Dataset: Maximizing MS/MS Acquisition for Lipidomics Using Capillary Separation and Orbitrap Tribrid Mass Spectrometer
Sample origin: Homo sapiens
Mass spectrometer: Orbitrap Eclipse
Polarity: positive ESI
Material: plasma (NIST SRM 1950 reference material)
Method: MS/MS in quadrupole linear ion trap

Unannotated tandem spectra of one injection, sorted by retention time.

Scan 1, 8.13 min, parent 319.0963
peak_list <- data.frame(MZ = c(80.898, 82.907, 99.049, 121.010, 123.125, 134.968, 138.899, 142.894, 144.926, 182.978, 191.041, 203.036, 224.922, 258.971),
  rel = c(80, 13, 19, 87, 8, 69, 15, 11, 11, 9, 19, 100, 42, 11))

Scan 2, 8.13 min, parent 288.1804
peak_list <- data.frame(MZ = c(58.021, 73.970, 80.891, 82.990, 85.065, 107.977, 123.136, 134.920, 147.133, 155.990, 159.936, 162.026, 165.038, 228.999),
  rel = c(11, 100, 12, 20, 32, 9, 15, 11, 22, 12, 9, 34, 10, 9))

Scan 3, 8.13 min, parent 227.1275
peak_list <- data.frame(MZ = c(54.968, 56.957, 69.059, 72.987, 83.085, 84.980, 91.050, 109.128, 123.087, 158.894),
  rel = c(21, 1, 1, 5, 10, 3, 100, 1, 1, 2))

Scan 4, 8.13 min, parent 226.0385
peak_list <- data.frame(MZ = c(54.925, 56.990, 62.898, 68.965, 79.040, 81.037, 95.110, 97.093, 98.949, 105.022, 117.067, 146.982, 169.063, 207.177),
  rel = c(76, 6, 4, 4, 8, 29, 4, 3, 4, 100, 10, 6, 3, 4))

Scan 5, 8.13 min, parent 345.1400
peak_list <- data.frame(MZ = c(80.872, 82.905, 90.998, 102.124, 123.117, 140.957, 189.037, 197.047, 204.047, 217.016, 219.011, 222.088, 227.094, 286.995),
  rel = c(44, 30, 29, 13, 12, 8, 9, 6, 33, 7, 7, 100, 5, 11))

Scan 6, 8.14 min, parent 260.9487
peak_list <- data.frame(MZ = c(64.900, 80.959, 82.941, 105.048, 132.992, 135.010, 142.941, 144.930, 148.927, 176.941, 200.951, 203.131, 219.085, 242.962),
  rel = c(3, 100, 15, 3, 3, 66, 4, 4, 5, 4, 4, 15, 6, 7))

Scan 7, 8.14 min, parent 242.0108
peak_list <- data.frame(MZ = c(57.013, 81.007, 85.977, 100.947, 114.071, 123.021, 126.116, 142.006, 157.950, 159.996, 167.938, 176.044, 214.069, 216.019),
  rel = c(10, 12, 72, 15, 18, 10, 46, 11, 100, 43, 24, 44, 26, 87))

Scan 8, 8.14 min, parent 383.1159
peak_list <- data.frame(MZ = c(81.004, 82.892, 126.010, 135.001, 188.982, 203.009, 216.045, 241.930, 246.910, 259.942, 265.051, 266.990, 314.946, 325.062),
  rel = c(10, 4, 12, 14, 6, 100, 17, 41, 9, 9, 4, 8, 6, 8))

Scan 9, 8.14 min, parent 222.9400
peak_list <- data.frame(MZ = c(73.038, 75.059, 80.980, 91.093, 92.072, 92.989, 97.021, 105.029, 149.013, 163.000, 166.965, 177.045, 205.083, 209.048),
  rel = c(20, 8, 4, 24, 4, 12, 5, 5, 100, 5, 4, 10, 20, 8))

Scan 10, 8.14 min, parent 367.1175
peak_list <- data.frame(MZ = c(80.928, 84.921, 90.885, 104.930, 190.982, 203.059, 226.001, 230.982, 240.947, 244.056, 248.997, 298.849, 306.994, 309.132),
  rel = c(16, 14, 12, 20, 16, 9, 53, 10, 12, 100, 19, 8, 11, 7))

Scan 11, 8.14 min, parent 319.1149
peak_list <- data.frame(MZ = c(80.948, 82.967, 90.971, 99.003, 121.006, 135.008, 138.893, 143.060, 144.954, 191.033, 202.999, 225.017, 258.967, 301.074),
  rel = c(89, 15, 12, 13, 79, 72, 14, 15, 10, 19, 100, 48, 12, 13))

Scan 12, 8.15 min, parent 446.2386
peak_list <- data.frame(MZ = c(91.071, 99.038, 102.047, 123.113, 148.949, 166.895, 202.099, 203.148, 204.077, 246.077, 341.994, 346.191, 358.959, 359.966),
  rel = c(29, 100, 19, 10, 7, 14, 14, 10, 11, 11, 11, 7, 24, 55))

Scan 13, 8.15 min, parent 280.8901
peak_list <- data.frame(MZ = c(73.017, 81.009, 82.947, 90.964, 104.961, 117.086, 144.941, 162.942, 165.071, 220.912, 222.967, 234.972, 264.827, 266.918),
  rel = c(18, 56, 100, 56, 27, 34, 65, 26, 20, 29, 79, 20, 18, 31))

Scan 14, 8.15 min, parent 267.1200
peak_list <- data.frame(MZ = c(57.050, 80.904, 82.923, 84.992, 90.980, 123.080, 133.080, 140.923, 148.997, 188.956, 193.028, 208.962, 225.117, 249.036),
  rel = c(12, 100, 60, 8, 9, 15, 9, 19, 12, 8, 9, 14, 17, 10))

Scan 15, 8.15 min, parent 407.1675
peak_list <- data.frame(MZ = c(80.974, 82.961, 91.036, 102.071, 105.026, 135.012, 144.997, 158.936, 203.116, 226.972, 271.007, 288.859, 339.029, 348.787),
  rel = c(24, 18, 20, 9, 10, 100, 10, 10, 44, 11, 39, 16, 17, 9))

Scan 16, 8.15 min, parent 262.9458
peak_list <- data.frame(MZ = c(64.904, 80.983, 82.930, 122.033, 123.068, 133.072, 135.002, 144.993, 146.922, 162.898, 202.989, 205.019, 221.035, 245.021),
  rel = c(10, 42, 80, 9, 11, 12, 76, 13, 11, 10, 58, 15, 100, 12))

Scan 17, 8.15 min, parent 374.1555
peak_list <- data.frame(MZ = c(72.926, 80.925, 91.060, 102.007, 119.985, 123.079, 134.018, 147.996, 176.026, 199.928, 237.845, 274.160, 287.020, 287.861),
  rel = c(6, 7, 13, 12, 5, 11, 8, 10, 100, 6, 6, 7, 7, 11))

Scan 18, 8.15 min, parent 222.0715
peak_list <- data.frame(MZ = c(56.989, 58.007, 73.038, 81.074, 91.009, 95.093, 102.095, 105.092, 123.095, 137.038, 142.978, 161.050, 164.041, 175.044),
  rel = c(4, 9, 91, 6, 100, 20, 6, 6, 7, 4, 6, 4, 7, 7))

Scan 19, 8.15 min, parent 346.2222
peak_list <- data.frame(MZ = c(80.963, 82.995, 91.013, 102.021, 103.051, 123.152, 124.166, 142.973, 206.045, 224.063, 230.974, 247.190, 278.960, 289.139),
  rel = c(57, 19, 32, 100, 44, 27, 22, 22, 16, 77, 21, 74, 22, 20))

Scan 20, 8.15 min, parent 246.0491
peak_list <- data.frame(MZ = c(62.072, 69.040, 73.031, 84.092, 99.037, 101.033, 102.000, 115.035, 145.060, 146.156, 161.974, 164.046, 188.986, 204.043),
  rel = c(18, 24, 20, 42, 39, 44, 100, 51, 17, 32, 18, 61, 30, 38))

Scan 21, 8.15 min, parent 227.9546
peak_list <- data.frame(MZ = c(54.955, 55.952, 72.912, 80.979, 83.096, 91.005, 91.987, 95.035, 99.077, 123.063, 128.097, 144.993, 200.104, 210.134),
  rel = c(100, 38, 19, 11, 42, 91, 39, 22, 17, 11, 11, 30, 27, 21))

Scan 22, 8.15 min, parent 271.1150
peak_list <- data.frame(MZ = c(80.959, 82.955, 90.907, 105.004, 117.011, 123.083, 134.961, 142.102, 145.031, 203.008, 213.110, 220.967, 242.966, 253.074),
  rel = c(14, 10, 6, 47, 8, 7, 100, 5, 11, 11, 7, 6, 7, 4))

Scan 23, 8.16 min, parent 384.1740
peak_list <- data.frame(MZ = c(58.998, 123.069, 158.074, 184.096, 202.150, 203.157, 204.098, 210.086, 221.050, 242.899, 248.148, 253.059, 253.800, 279.055),
  rel = c(8, 6, 9, 7, 5, 15, 11, 8, 4, 4, 4, 100, 4, 16))

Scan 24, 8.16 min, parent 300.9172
peak_list <- data.frame(MZ = c(81.014, 86.082, 87.088, 96.948, 102.085, 104.929, 143.053, 202.068, 216.075, 217.066, 222.936, 241.966, 242.898, 283.152),
  rel = c(46, 100, 59, 34, 52, 70, 42, 39, 62, 30, 31, 63, 53, 32))

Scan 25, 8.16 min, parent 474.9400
peak_list <- data.frame(MZ = c(80.957, 90.970, 135.025, 158.950, 216.109, 217.039, 220.946, 226.894, 270.959, 278.789, 298.965, 300.853, 339.018, 360.928),
  rel = c(26, 25, 100, 26, 22, 29, 21, 24, 68, 21, 22, 24, 27, 25))

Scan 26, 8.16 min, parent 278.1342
peak_list <- data.frame(MZ = c(57.982, 81.039, 123.122, 159.051, 161.978, 171.085, 202.005, 204.001, 206.065, 210.047, 216.078, 222.093, 236.231, 258.214),
  rel = c(31, 20, 23, 9, 20, 14, 17, 89, 47, 18, 15, 100, 11, 10))

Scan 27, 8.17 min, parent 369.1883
peak_list <- data.frame(MZ = c(91.016, 97.004, 105.076, 148.953, 167.017, 175.060, 225.026, 232.974, 281.017, 288.888, 299.034, 301.055, 311.037, 327.015),
  rel = c(11, 8, 11, 84, 88, 8, 6, 13, 22, 7, 100, 13, 7, 23))

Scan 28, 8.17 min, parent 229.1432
peak_list <- data.frame(MZ = c(54.989, 56.979, 68.943, 80.935, 83.018, 87.995, 90.904, 93.043, 100.065, 109.145, 114.092, 115.085, 151.036, 173.017),
  rel = c(17, 9, 32, 12, 9, 20, 17, 9, 100, 9, 19, 15, 11, 8))

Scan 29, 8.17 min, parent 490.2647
peak_list <- data.frame(MZ = c(80.928, 99.014, 102.129, 123.125, 160.062, 184.043, 189.016, 196.933, 216.906, 246.134, 254.940, 285.961, 390.152, 472.037),
  rel = c(29, 25, 76, 37, 10, 17, 14, 12, 10, 100, 13, 12, 28, 11))

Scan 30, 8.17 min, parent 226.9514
peak_list <- data.frame(MZ = c(54.978, 69.034, 73.020, 83.099, 84.959, 90.996, 109.083, 121.089, 123.073, 158.989, 209.100),
  rel = c(24, 1, 5, 12, 2, 100, 1, 1, 2, 2, 1))

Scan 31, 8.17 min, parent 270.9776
peak_list <- data.frame(MZ = c(80.976, 82.943, 104.974, 117.031, 123.014, 134.925, 142.022, 144.938, 197.134, 202.062, 202.994, 220.936, 229.108, 243.046),
  rel = c(19, 10, 44, 11, 9, 100, 7, 11, 5, 7, 10, 7, 6, 6))

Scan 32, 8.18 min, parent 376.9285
peak_list <- data.frame(MZ = c(80.881, 82.963, 90.941, 105.020, 123.128, 135.011, 158.953, 172.935, 191.047, 196.839, 203.026, 240.965, 249.024, 280.820),
  rel = c(100, 12, 34, 37, 10, 28, 16, 17, 15, 10, 14, 26, 12, 15))

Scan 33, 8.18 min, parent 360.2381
peak_list <- data.frame(MZ = c(62.004, 80.966, 99.036, 100.062, 101.134, 102.007, 123.132, 142.134, 159.113, 163.023, 176.050, 184.125, 216.189, 260.070),
  rel = c(7, 10, 22, 8, 7, 100, 33, 16, 38, 13, 20, 8, 59, 24))

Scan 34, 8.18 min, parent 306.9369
peak_list <- data.frame(MZ = c(64.950, 80.932, 91.015, 99.013, 121.076, 123.064, 169.008, 170.945, 186.972, 191.027, 213.196, 247.128, 248.982, 289.070),
  rel = c(16, 42, 93, 18, 56, 14, 31, 75, 19, 71, 15, 19, 100, 23))

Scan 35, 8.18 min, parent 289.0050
peak_list <- data.frame(MZ = c(80.940, 82.939, 88.015, 90.995, 99.054, 104.991, 148.070, 166.027, 168.979, 186.998, 188.906, 220.927, 230.990, 271.131),
  rel = c(7, 4, 5, 64, 5, 7, 100, 60, 6, 4, 3, 10, 4, 4))

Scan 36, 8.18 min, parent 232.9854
peak_list <- data.frame(MZ = c(59.031, 80.983, 96.933, 105.019, 107.004, 119.048, 133.051, 152.880, 158.976, 173.059, 175.003, 177.030, 191.050, 214.965),
  rel = c(18, 25, 100, 71, 22, 18, 23, 28, 35, 21, 22, 33, 19, 44))

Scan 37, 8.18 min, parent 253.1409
peak_list <- data.frame(MZ = c(56.973, 80.895, 82.978, 95.124, 99.005, 109.071, 123.069, 135.000, 141.076, 179.076, 184.996, 193.060, 197.081, 213.002),
  rel = c(53, 54, 25, 39, 62, 28, 41, 100, 68, 30, 50, 26, 90, 26))

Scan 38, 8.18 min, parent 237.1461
peak_list <- data.frame(MZ = c(56.946, 58.924, 81.002, 90.994, 95.087, 97.025, 109.041, 121.039, 135.170, 141.914, 177.061, 179.082, 219.124, 220.073),
  rel = c(75, 53, 48, 73, 59, 39, 38, 57, 57, 46, 63, 61, 74, 100))

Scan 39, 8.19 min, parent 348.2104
peak_list <- data.frame(MZ = c(80.970, 82.866, 90.954, 105.036, 144.911, 147.034, 174.883, 212.897, 231.042, 270.970, 280.977, 289.046, 290.761, 331.095),
  rel = c(74, 81, 47, 47, 95, 100, 43, 70, 58, 43, 46, 38, 35, 54))

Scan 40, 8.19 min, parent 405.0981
peak_list <- data.frame(MZ = c(80.913, 82.889, 90.919, 105.042, 134.940, 142.948, 200.885, 208.833, 220.961, 230.984, 268.898, 288.873, 337.104, 347.038),
  rel = c(100, 47, 42, 59, 40, 24, 28, 28, 33, 41, 31, 22, 30, 26))

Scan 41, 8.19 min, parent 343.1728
peak_list <- data.frame(MZ = c(80.925, 90.972, 102.075, 105.046, 123.111, 143.096, 145.057, 149.005, 159.036, 162.984, 202.150, 217.022, 220.098, 256.874),
  rel = c(100, 34, 17, 9, 36, 30, 11, 10, 12, 13, 32, 20, 9, 11))

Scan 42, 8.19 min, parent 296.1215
peak_list <- data.frame(MZ = c(73.055, 73.988, 80.974, 91.011, 92.024, 158.898, 159.933, 210.030, 216.211, 225.093, 226.029, 227.095, 228.051, 253.053),
  rel = c(23, 8, 8, 42, 21, 7, 23, 7, 8, 40, 100, 19, 14, 29))

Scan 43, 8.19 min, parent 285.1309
peak_list <- data.frame(MZ = c(56.979, 80.980, 84.062, 88.061, 91.006, 99.005, 123.020, 144.085, 148.961, 158.960, 160.920, 216.982, 242.883, 269.069),
  rel = c(4, 100, 4, 4, 32, 5, 5, 4, 11, 6, 3, 6, 4, 4))

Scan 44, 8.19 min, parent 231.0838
peak_list <- data.frame(MZ = c(62.938, 64.906, 80.955, 82.976, 93.114, 95.094, 105.040, 119.133, 147.063, 162.866, 171.029, 185.047, 189.037, 212.820),
  rel = c(14, 100, 76, 16, 16, 15, 81, 19, 16, 22, 16, 13, 15, 18))

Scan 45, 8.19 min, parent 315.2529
peak_list <- data.frame(MZ = c(57.028, 80.990, 91.043, 102.061, 123.108, 134.995, 139.085, 143.108, 145.042, 189.040, 193.138, 202.112, 203.065, 246.085),
  rel = c(19, 33, 19, 100, 54, 28, 17, 25, 15, 19, 53, 39, 16, 38))

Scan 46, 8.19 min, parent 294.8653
peak_list <- data.frame(MZ = c(64.894, 73.005, 81.009, 85.099, 90.982, 102.075, 123.101, 143.056, 145.002, 158.899, 202.111, 216.107, 225.061, 227.020),
  rel = c(3, 11, 12, 3, 100, 11, 14, 9, 5, 28, 10, 8, 53, 12))

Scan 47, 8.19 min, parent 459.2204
peak_list <- data.frame(MZ = c(91.087, 123.030, 134.929, 149.006, 167.018, 197.028, 216.070, 221.019, 225.028, 239.158, 255.033, 281.059, 299.083, 369.078),
  rel = c(23, 33, 26, 63, 45, 20, 21, 64, 100, 87, 27, 21, 92, 23))

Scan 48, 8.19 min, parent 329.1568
peak_list <- data.frame(MZ = c(80.974, 99.029, 105.011, 123.025, 134.925, 144.897, 162.930, 182.989, 197.081, 203.028, 220.993, 229.066, 255.075, 270.866),
  rel = c(54, 86, 12, 25, 97, 13, 16, 16, 22, 100, 12, 11, 22, 45))

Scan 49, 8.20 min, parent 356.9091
peak_list <- data.frame(MZ = c(80.993, 82.881, 91.001, 104.949, 123.149, 143.103, 159.043, 202.217, 216.025, 220.922, 240.920, 250.148, 289.062, 298.889),
  rel = c(60, 21, 100, 20, 41, 51, 30, 33, 56, 87, 16, 32, 36, 35))

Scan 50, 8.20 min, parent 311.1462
peak_list <- data.frame(MZ = c(56.958, 64.927, 72.993, 80.898, 91.033, 134.933, 164.983, 175.043, 221.041, 225.051, 227.079, 230.919, 239.047, 243.020),
  rel = c(7, 7, 15, 10, 21, 22, 7, 30, 83, 39, 7, 23, 100, 16))

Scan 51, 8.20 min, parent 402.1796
peak_list <- data.frame(MZ = c(80.924, 91.042, 99.047, 100.074, 123.049, 217.028, 221.056, 222.087, 225.015, 226.025, 240.017, 266.916, 295.017, 296.020),
  rel = c(53, 26, 100, 38, 40, 28, 33, 39, 54, 52, 37, 27, 29, 64))

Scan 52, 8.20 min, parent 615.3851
peak_list <- data.frame(MZ = c(80.927, 123.109, 158.983, 184.108, 200.104, 202.099, 216.053, 256.112, 313.964, 357.208, 371.172, 401.215, 451.213, 515.304),
  rel = c(21, 28, 12, 12, 13, 14, 100, 12, 12, 19, 33, 88, 13, 68))

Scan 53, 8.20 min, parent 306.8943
peak_list <- data.frame(MZ = c(80.949, 90.976, 98.990, 120.926, 163.967, 165.036, 170.927, 191.098, 213.190, 238.974, 246.969, 249.024, 264.885, 288.977),
  rel = c(50, 79, 19, 45, 19, 21, 78, 70, 23, 21, 23, 100, 18, 26))

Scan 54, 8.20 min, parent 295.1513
peak_list <- data.frame(MZ = c(73.061, 81.021, 85.061, 91.018, 102.061, 123.123, 143.042, 145.047, 158.906, 193.229, 202.133, 216.185, 225.038, 226.995),
  rel = c(8, 11, 3, 100, 10, 17, 8, 4, 26, 3, 13, 7, 66, 15))

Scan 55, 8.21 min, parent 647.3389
peak_list <- data.frame(MZ = c(80.989, 123.059, 159.063, 197.076, 202.095, 216.068, 217.018, 233.119, 298.262, 327.269, 383.348, 433.213, 453.124, 469.260),
  rel = c(21, 33, 7, 7, 9, 100, 10, 9, 17, 9, 7, 49, 10, 7))

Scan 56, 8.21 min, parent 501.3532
peak_list <- data.frame(MZ = c(102.100, 102.903, 123.119, 142.063, 152.132, 164.860, 200.207, 203.014, 248.987, 257.264, 321.207, 401.240, 443.206, 483.266),
  rel = c(100, 13, 41, 25, 14, 11, 30, 23, 15, 19, 11, 48, 19, 19))

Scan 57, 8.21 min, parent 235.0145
peak_list <- data.frame(MZ = c(56.950, 80.967, 86.059, 90.924, 98.987, 101.018, 102.040, 109.085, 123.122, 175.024, 177.001, 179.125, 189.028, 217.082),
  rel = c(100, 11, 22, 5, 8, 8, 20, 5, 23, 8, 9, 99, 6, 10))

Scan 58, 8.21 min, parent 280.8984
peak_list <- data.frame(MZ = c(80.962, 83.008, 90.999, 104.975, 117.121, 144.932, 162.966, 165.026, 212.985, 220.906, 222.981, 234.991, 264.964, 266.999),
  rel = c(57, 100, 56, 31, 42, 72, 31, 39, 17, 58, 76, 21, 20, 44))

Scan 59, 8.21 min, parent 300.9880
peak_list <- data.frame(MZ = c(80.999, 86.082, 87.103, 102.123, 105.032, 123.146, 124.130, 143.109, 202.058, 216.103, 222.859, 241.957, 242.866, 283.072),
  rel = c(29, 100, 50, 26, 51, 50, 33, 28, 27, 40, 21, 35, 50, 28))

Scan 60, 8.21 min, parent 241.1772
peak_list <- data.frame(MZ = c(54.941, 56.913, 68.977, 80.940, 82.990, 88.034, 91.022, 100.114, 104.943, 120.947, 142.088, 181.018, 197.125, 223.123),
  rel = c(9, 9, 8, 10, 11, 6, 20, 21, 100, 7, 12, 8, 7, 11))

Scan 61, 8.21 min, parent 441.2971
peak_list <- data.frame(MZ = c(58.056, 80.960, 99.025, 102.060, 123.133, 140.155, 184.065, 202.154, 302.143, 315.169, 341.270, 352.010, 373.258, 383.166),
  rel = c(10, 35, 100, 62, 29, 29, 22, 9, 12, 10, 27, 36, 9, 12))

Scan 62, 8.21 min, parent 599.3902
peak_list <- data.frame(MZ = c(81.002, 84.078, 102.085, 123.132, 166.157, 184.145, 202.133, 216.144, 285.129, 298.283, 302.072, 385.247, 467.381, 499.315),
  rel = c(6, 14, 44, 24, 13, 94, 10, 100, 8, 91, 19, 45, 9, 37))

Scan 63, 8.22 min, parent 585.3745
peak_list <- data.frame(MZ = c(102.112, 123.054, 159.018, 184.173, 202.012, 216.063, 245.068, 284.172, 298.199, 302.145, 371.285, 385.313, 402.002, 485.316),
  rel = c(84, 44, 11, 55, 80, 100, 9, 83, 9, 24, 62, 50, 14, 34))

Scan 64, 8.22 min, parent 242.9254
peak_list <- data.frame(MZ = c(43.928, 56.970, 62.008, 67.066, 84.059, 85.019, 102.123, 102.978, 123.124, 143.012, 145.028, 184.942, 193.128, 202.091),
  rel = c(5, 16, 13, 5, 10, 15, 100, 9, 39, 33, 14, 6, 15, 28))

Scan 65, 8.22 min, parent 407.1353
peak_list <- data.frame(MZ = c(80.950, 82.941, 90.887, 134.981, 203.050, 227.034, 270.760, 271.065, 288.913, 291.189, 292.812, 338.813, 339.132, 348.853),
  rel = c(25, 19, 22, 100, 47, 12, 21, 23, 20, 14, 14, 15, 17, 14))

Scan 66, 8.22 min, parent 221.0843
peak_list <- data.frame(MZ = c(56.969, 73.056, 74.983, 81.014, 82.989, 91.050, 93.114, 121.116, 123.087, 149.001, 163.005, 177.053, 205.060, 208.936),
  rel = c(6, 21, 9, 5, 4, 23, 11, 6, 9, 100, 6, 9, 19, 6))

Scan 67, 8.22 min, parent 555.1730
peak_list <- data.frame(MZ = c(123.052, 216.922, 226.932, 230.892, 240.913, 252.873, 290.952, 293.028, 300.984, 350.845, 358.939, 366.822, 419.011, 429.193),
  rel = c(44, 73, 52, 92, 100, 42, 49, 69, 44, 80, 46, 47, 69, 43))

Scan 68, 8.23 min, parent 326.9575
peak_list <- data.frame(MZ = c(64.927, 80.896, 82.918, 91.022, 98.958, 123.082, 142.910, 153.043, 174.950, 188.992, 191.022, 233.045, 266.923, 268.943),
  rel = c(20, 68, 24, 11, 100, 13, 12, 13, 11, 12, 76, 18, 11, 24))

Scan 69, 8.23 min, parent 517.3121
peak_list <- data.frame(MZ = c(181.090, 200.121, 220.933, 225.001, 239.064, 255.101, 257.124, 302.133, 328.233, 369.186, 384.273, 387.252, 449.331, 459.094),
  rel = c(15, 29, 19, 24, 36, 18, 55, 49, 25, 21, 21, 17, 100, 20))

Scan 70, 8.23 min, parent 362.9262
peak_list <- data.frame(MZ = c(80.916, 82.938, 90.965, 91.962, 102.103, 149.941, 158.932, 160.029, 175.970, 202.184, 227.903, 233.886, 245.902, 305.801),
  rel = c(33, 12, 100, 25, 15, 17, 63, 63, 15, 11, 13, 10, 17, 14))

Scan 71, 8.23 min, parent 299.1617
peak_list <- data.frame(MZ = c(80.951, 82.908, 90.991, 104.933, 111.020, 117.148, 135.019, 162.976, 163.985, 164.981, 239.095, 240.969, 271.042, 281.101),
  rel = c(12, 5, 5, 15, 3, 10, 6, 13, 5, 18, 5, 7, 3, 100))

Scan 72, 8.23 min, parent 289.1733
peak_list <- data.frame(MZ = c(65.010, 80.965, 87.980, 90.913, 99.062, 105.061, 148.017, 162.996, 166.044, 169.009, 186.995, 220.979, 229.045, 271.102),
  rel = c(7, 10, 8, 100, 4, 10, 31, 6, 19, 13, 5, 15, 8, 4))

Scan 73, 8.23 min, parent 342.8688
peak_list <- data.frame(MZ = c(80.975, 84.104, 90.946, 102.141, 123.068, 143.091, 145.008, 148.916, 158.943, 163.124, 202.126, 216.136, 216.824, 217.184),
  rel = c(100, 5, 38, 9, 17, 16, 7, 6, 10, 6, 18, 9, 8, 5))

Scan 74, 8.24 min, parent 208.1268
peak_list <- data.frame(MZ = c(58.942, 66.922, 69.936, 74.002, 80.977, 88.101, 146.182, 148.052, 150.076, 164.972, 166.062, 167.102, 180.045, 190.021),
  rel = c(4, 34, 7, 3, 6, 3, 14, 100, 6, 4, 65, 10, 4, 5))

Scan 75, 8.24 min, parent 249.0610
peak_list <- data.frame(MZ = c(56.975, 58.935, 81.016, 95.091, 107.066, 118.054, 119.027, 120.947, 160.132, 161.070, 191.026, 193.152, 203.188, 221.116),
  rel = c(36, 22, 41, 20, 19, 45, 21, 30, 21, 83, 100, 70, 18, 38))

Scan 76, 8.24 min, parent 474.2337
peak_list <- data.frame(MZ = c(81.009, 84.025, 102.101, 123.097, 133.958, 159.047, 176.075, 201.936, 203.075, 210.115, 216.094, 242.139, 260.144, 286.061),
  rel = c(6, 4, 4, 34, 4, 18, 7, 4, 5, 4, 100, 4, 59, 4))

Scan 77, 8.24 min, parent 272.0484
peak_list <- data.frame(MZ = c(56.987, 58.017, 81.003, 84.063, 104.959, 114.984, 123.149, 135.049, 136.026, 140.153, 145.064, 163.998, 202.122, 214.096),
  rel = c(9, 100, 21, 15, 8, 14, 40, 6, 11, 13, 7, 12, 8, 7))

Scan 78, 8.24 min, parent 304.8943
peak_list <- data.frame(MZ = c(80.993, 91.009, 102.043, 123.085, 134.969, 143.044, 145.046, 164.059, 188.980, 202.090, 215.245, 244.966, 246.128, 247.082),
  rel = c(12, 17, 12, 12, 5, 9, 7, 100, 7, 13, 4, 9, 6, 5))

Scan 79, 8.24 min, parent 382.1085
peak_list <- data.frame(MZ = c(80.997, 82.970, 90.980, 101.009, 119.988, 123.068, 134.068, 164.070, 209.885, 217.877, 241.027, 323.951, 332.007, 364.148),
  rel = c(32, 19, 22, 19, 38, 21, 25, 55, 21, 25, 100, 31, 16, 26))

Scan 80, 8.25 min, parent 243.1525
peak_list <- data.frame(MZ = c(57.002, 58.013, 61.952, 66.965, 81.040, 83.983, 85.104, 103.000, 116.079, 123.077, 143.000, 144.994, 193.116, 202.089),
  rel = c(45, 13, 36, 15, 62, 29, 45, 25, 14, 100, 73, 38, 35, 80))

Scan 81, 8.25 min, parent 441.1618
peak_list <- data.frame(MZ = c(80.947, 90.953, 99.047, 102.113, 123.109, 135.010, 140.083, 184.127, 304.962, 315.097, 341.289, 352.196, 373.185, 383.007),
  rel = c(71, 31, 100, 62, 28, 27, 50, 35, 42, 36, 19, 27, 22, 26))

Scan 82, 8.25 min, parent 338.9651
peak_list <- data.frame(MZ = c(80.881, 82.987, 90.999, 105.057, 134.946, 144.992, 158.945, 172.908, 202.996, 220.978, 223.000, 242.895, 270.862, 279.003),
  rel = c(37, 32, 46, 33, 100, 26, 22, 30, 91, 24, 17, 33, 40, 10))

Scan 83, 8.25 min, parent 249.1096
peak_list <- data.frame(MZ = c(55.008, 56.982, 81.046, 84.057, 99.090, 100.991, 102.086, 115.030, 123.109, 134.130, 145.033, 158.977, 202.087, 232.010),
  rel = c(19, 16, 62, 59, 85, 24, 43, 32, 43, 23, 88, 41, 100, 24))

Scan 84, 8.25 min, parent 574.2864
peak_list <- data.frame(MZ = c(81.021, 102.095, 132.995, 143.004, 159.002, 175.974, 215.781, 216.085, 216.794, 242.177, 298.237, 360.159, 386.322, 433.377),
  rel = c(6, 5, 4, 5, 24, 9, 5, 100, 5, 6, 7, 81, 4, 5))

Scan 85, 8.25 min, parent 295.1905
peak_list <- data.frame(MZ = c(56.983, 73.062, 81.036, 85.032, 91.028, 102.103, 123.094, 143.063, 145.019, 158.912, 202.069, 216.102, 225.051, 226.986),
  rel = c(6, 18, 9, 4, 100, 11, 13, 9, 5, 27, 12, 8, 73, 15))

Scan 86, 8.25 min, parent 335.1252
peak_list <- data.frame(MZ = c(80.924, 82.934, 90.978, 102.068, 140.910, 149.032, 198.970, 202.032, 217.050, 218.975, 266.733, 267.120, 274.827, 277.108),
  rel = c(100, 43, 23, 9, 16, 15, 14, 7, 16, 13, 7, 9, 9, 11))

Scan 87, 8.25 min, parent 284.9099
peak_list <- data.frame(MZ = c(80.885, 82.922, 84.047, 87.956, 91.000, 99.008, 123.013, 143.092, 148.981, 158.866, 217.050, 224.914, 243.035, 268.969),
  rel = c(100, 3, 5, 3, 33, 3, 4, 3, 11, 5, 6, 5, 3, 5))

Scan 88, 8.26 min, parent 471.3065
peak_list <- data.frame(MZ = c(84.087, 102.054, 123.144, 164.953, 170.105, 184.153, 202.017, 232.959, 302.131, 324.190, 331.189, 371.275, 413.301, 424.399),
  rel = c(6, 100, 26, 14, 5, 12, 11, 7, 7, 14, 18, 71, 6, 14))

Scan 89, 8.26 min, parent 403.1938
peak_list <- data.frame(MZ = c(80.890, 91.031, 99.026, 123.073, 171.205, 197.024, 221.028, 222.095, 225.067, 226.011, 239.078, 239.987, 255.167, 296.074),
  rel = c(53, 39, 68, 38, 34, 37, 43, 58, 89, 100, 48, 65, 37, 84))

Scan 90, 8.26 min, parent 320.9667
peak_list <- data.frame(MZ = c(80.986, 82.871, 98.946, 123.104, 135.004, 140.959, 142.907, 144.891, 184.915, 201.967, 203.013, 204.950, 253.068, 262.965),
  rel = c(74, 41, 28, 13, 71, 20, 10, 20, 22, 14, 100, 11, 11, 18))

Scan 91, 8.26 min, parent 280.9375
peak_list <- data.frame(MZ = c(73.023, 80.929, 82.948, 91.018, 104.982, 117.071, 144.925, 162.967, 164.917, 174.956, 221.149, 222.874, 264.998, 266.884),
  rel = c(20, 61, 100, 40, 22, 35, 57, 29, 24, 23, 23, 59, 18, 36))
